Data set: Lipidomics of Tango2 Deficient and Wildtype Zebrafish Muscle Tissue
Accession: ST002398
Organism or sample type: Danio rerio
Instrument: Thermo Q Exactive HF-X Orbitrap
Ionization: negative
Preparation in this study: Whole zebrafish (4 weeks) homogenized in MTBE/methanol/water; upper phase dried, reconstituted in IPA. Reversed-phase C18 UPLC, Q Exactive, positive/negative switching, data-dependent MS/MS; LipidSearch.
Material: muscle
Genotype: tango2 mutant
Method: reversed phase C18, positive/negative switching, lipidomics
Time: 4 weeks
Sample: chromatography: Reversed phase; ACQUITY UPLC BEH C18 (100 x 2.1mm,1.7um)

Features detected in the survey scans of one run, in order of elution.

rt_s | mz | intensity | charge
919 | 206.9724 | 1.7e5 | -
919 | 282.9813 | 1.4e5 | -
921 | 379.0003 | 1.7e5 | -
921 | 610.0377 | 1.3e5 | -
922 | 301.6914 | 5.6e5 | -
922 | 471.0244 | 2.1e5 | -
922 | 1474.9882 | 1.9e5 | -
922 | 680.0289 | 1.8e5 | -
922 | 337.2056 | 1.6e5 | -
922 | 322.9935 | 1.6e5 | -
923 | 465.7871 | 2.0e5 | -
923 | 297.1530 | 1.6e5 | -
925 | 1056.0709 | 5.1e5 | -
925 | 895.1362 | 2.3e5 | -
925 | 446.1025 | 2.2e5 | -
925 | 415.0179 | 2.2e5 | -
925 | 254.9862 | 1.8e5 | -
925 | 341.1089 | 1.7e5 | -
925 | 275.8240 | 1.7e5 | -
925 | 318.9997 | 1.4e5 | -
926 | 971.0003 | 2.7e5 | -
926 | 248.9732 | 2.2e5 | -
926 | 878.0797 | 2.1e5 | -
926 | 203.9407 | 2.0e5 | -
928 | 1666.9635 | 2.2e5 | -
928 | 397.2266 | 1.5e5 | -
929 | 787.8310 | 6.9e5 | 1
929 | 1112.1320 | 3.0e5 | 1
929 | 281.0023 | 1.8e5 | -
929 | 837.0925 | 1.8e5 | -
930 | 549.8462 | 2.7e5 | -
930 | 1110.1178 | 2.2e5 | -
932 | 1026.0605 | 5.6e5 | 1
932 | 861.0559 | 2.3e5 | -
932 | 445.0104 | 1.5e5 | -
933 | 862.5812 | 5.1e5 | -
933 | 228.9893 | 2.3e5 | -
933 | 356.9981 | 1.9e5 | -
933 | 248.9218 | 1.4e5 | -
934 | 1128.1295 | 4.1e5 | -
934 | 1566.9711 | 2.8e5 | -
934 | 1125.1404 | 2.4e5 | -
936 | 701.5862 | 2.2e5 | -
936 | 339.0066 | 2.0e5 | -
936 | 375.0061 | 1.7e5 | -
937 | 793.0652 | 1.7e5 | -
937 | 324.9902 | 1.7e5 | -
937 | 250.9943 | 1.7e5 | -
939 | 1865.9474 | 2.4e5 | -
939 | 300.9912 | 2.0e5 | -
939 | 436.0280 | 2.0e5 | -
940 | 719.5895 | 3.1e5 | -
940 | 1479.0186 | 2.6e5 | -
940 | 395.0117 | 1.8e5 | -
940 | 444.1063 | 1.8e5 | -
940 | 409.0102 | 1.8e5 | -
941 | 1084.1064 | 6.0e5 | 1
941 | 405.0158 | 2.9e5 | -
943 | 415.0174 | 1.9e5 | -
943 | 240.9893 | 1.7e5 | -
944 | 863.6227 | 3.5e5 | -
944 | 373.0099 | 2.9e5 | -
944 | 283.9456 | 2.0e5 | -
946 | 521.0218 | 3.2e5 | -
946 | 813.0738 | 2.9e5 | -
946 | 432.1236 | 2.8e5 | -
946 | 788.8335 | 2.7e5 | -
946 | 862.5250 | 2.5e5 | -
946 | 226.9713 | 2.1e5 | -
946 | 437.0225 | 1.9e5 | -
946 | 449.0042 | 1.8e5 | -
946 | 326.1880 | 1.6e5 | -
947 | 301.6882 | 3.9e5 | -
947 | 1098.1194 | 3.7e5 | 1
947 | 540.7899 | 3.0e5 | -
947 | 261.7754 | 2.2e5 | -
947 | 320.9966 | 2.2e5 | -
947 | 609.5587 | 1.9e5 | -
947 | 356.9977 | 1.8e5 | -
948 | 420.9905 | 2.7e5 | -
948 | 1154.1833 | 2.4e5 | -
948 | 218.9880 | 2.4e5 | -
950 | 201.9406 | 3.2e5 | -
950 | 332.1132 | 2.6e5 | -
950 | 434.0262 | 2.4e5 | -
950 | 465.7873 | 2.0e5 | -
950 | 433.0106 | 1.8e5 | -
950 | 296.9966 | 1.3e5 | -
951 | 1017.8425 | 2.8e5 | -
951 | 244.9844 | 1.6e5 | -
952 | 451.0186 | 3.2e5 | -
952 | 554.8413 | 2.9e5 | -
952 | 861.6246 | 2.2e5 | -
952 | 228.9693 | 2.1e5 | -
952 | 878.0782 | 1.9e5 | -
954 | 862.6304 | 7.2e5 | -
954 | 218.8983 | 6.3e5 | -
954 | 829.8793 | 5.4e5 | 1
954 | 1170.1797 | 3.2e5 | -
955 | 531.7991 | 6.1e5 | -
955 | 1068.1095 | 4.6e5 | -
955 | 353.0031 | 2.4e5 | -
955 | 203.9409 | 2.3e5 | -
957 | 1168.1978 | 3.3e5 | -
957 | 381.0155 | 2.0e5 | -
957 | 281.0024 | 1.6e5 | -
958 | 248.9733 | 2.3e5 | -
958 | 862.5384 | 2.2e5 | -
958 | 415.0177 | 2.2e5 | -
958 | 263.7725 | 2.2e5 | -
958 | 305.0026 | 1.3e5 | -
960 | 354.9999 | 1.8e5 | -
960 | 297.2437 | 1.4e5 | -
961 | 910.1430 | 2.0e5 | -
962 | 802.8491 | 2.5e5 | -
962 | 228.9896 | 1.9e5 | -
962 | 358.9945 | 1.8e5 | -
962 | 382.9957 | 1.6e5 | -
964 | 1126.1519 | 5.6e5 | 1
964 | 736.5876 | 2.7e5 | -
964 | 861.6055 | 2.5e5 | -
964 | 283.0003 | 2.3e5 | -
965 | 431.0122 | 3.7e5 | -
965 | 796.0858 | 3.3e5 | -
965 | 862.5279 | 2.7e5 | -
965 | 1029.8760 | 1.9e5 | -
965 | 337.2058 | 1.6e5 | -
967 | 232.9318 | 2.0e5 | -
967 | 274.9942 | 1.8e5 | -
967 | 342.9998 | 1.7e5 | -
967 | 323.0127 | 1.6e5 | -
968 | 521.0221 | 3.3e5 | -
968 | 673.4842 | 2.6e5 | -
968 | 481.0094 | 2.3e5 | -
968 | 519.0256 | 2.1e5 | -
968 | 320.9968 | 2.0e5 | -
970 | 461.0031 | 3.0e5 | -
970 | 549.8465 | 2.9e5 | -
970 | 1566.9709 | 2.7e5 | -
970 | 385.0094 | 2.2e5 | -
971 | 863.5607 | 4.4e5 | -
971 | 246.9997 | 2.2e5 | -
971 | 487.0208 | 2.0e5 | -
971 | 326.1880 | 1.9e5 | -
971 | 290.9868 | 1.9e5 | -
972 | 725.6434 | 3.4e5 | -
972 | 762.6018 | 3.2e5 | -
972 | 861.0565 | 3.0e5 | -
972 | 1140.1665 | 2.9e5 | -
972 | 532.8000 | 2.7e5 | -
972 | 216.9889 | 2.6e5 | -
972 | 379.0003 | 2.2e5 | -
972 | 353.0038 | 1.6e5 | -
972 | 529.0308 | 1.4e5 | -
974 | 837.5517 | 2.4e5 | -
974 | 420.9914 | 2.1e5 | -
974 | 491.0501 | 2.0e5 | -
975 | 864.5169 | 3.3e5 | -
975 | 440.9968 | 2.9e5 | -
975 | 1666.9617 | 2.7e5 | -
975 | 877.0875 | 2.1e5 | -
975 | 204.9893 | 1.9e5 | -
976 | 206.9424 | 2.8e5 | -
976 | 446.1041 | 1.9e5 | -
976 | 224.8268 | 1.6e5 | -
978 | 1111.1622 | 2.8e5 | -
978 | 418.0720 | 2.6e5 | -
978 | 540.0379 | 1.9e5 | -
978 | 395.0118 | 1.7e5 | -
979 | 863.6058 | 4.1e5 | -
979 | 367.0349 | 2.1e5 | -
979 | 223.8392 | 1.5e5 | -
981 | 871.9261 | 6.8e5 | 1
981 | 701.5145 | 3.0e5 | -
981 | 324.9909 | 1.7e5 | -
981 | 215.8685 | 1.5e5 | -
984 | 471.0248 | 3.4e5 | -
985 | 226.9713 | 1.7e5 | -
987 | 218.9050 | 4.2e5 | -
987 | 209.8337 | 2.4e5 | -
987 | 297.1530 | 2.0e5 | -
987 | 300.9911 | 1.7e5 | -
988 | 885.9419 | 6.5e5 | 1
988 | 730.6209 | 5.7e5 | -
988 | 830.8834 | 3.1e5 | -
989 | 465.7873 | 2.9e5 | -
989 | 436.0274 | 2.6e5 | -
989 | 416.0751 | 2.5e5 | -
989 | 273.8275 | 2.0e5 | -
991 | 219.8918 | 2.1e5 | -
991 | 390.8710 | 2.0e5 | -
991 | 329.0036 | 1.5e5 | -
992 | 301.6747 | 4.2e5 | -
992 | 669.0520 | 3.0e5 | -
992 | 910.1442 | 2.4e5 | -
992 | 680.0283 | 2.2e5 | -
992 | 367.0006 | 2.1e5 | -
992 | 837.0929 | 2.0e5 | -
992 | 737.5841 | 2.0e5 | -
994 | 344.9969 | 2.0e5 | -
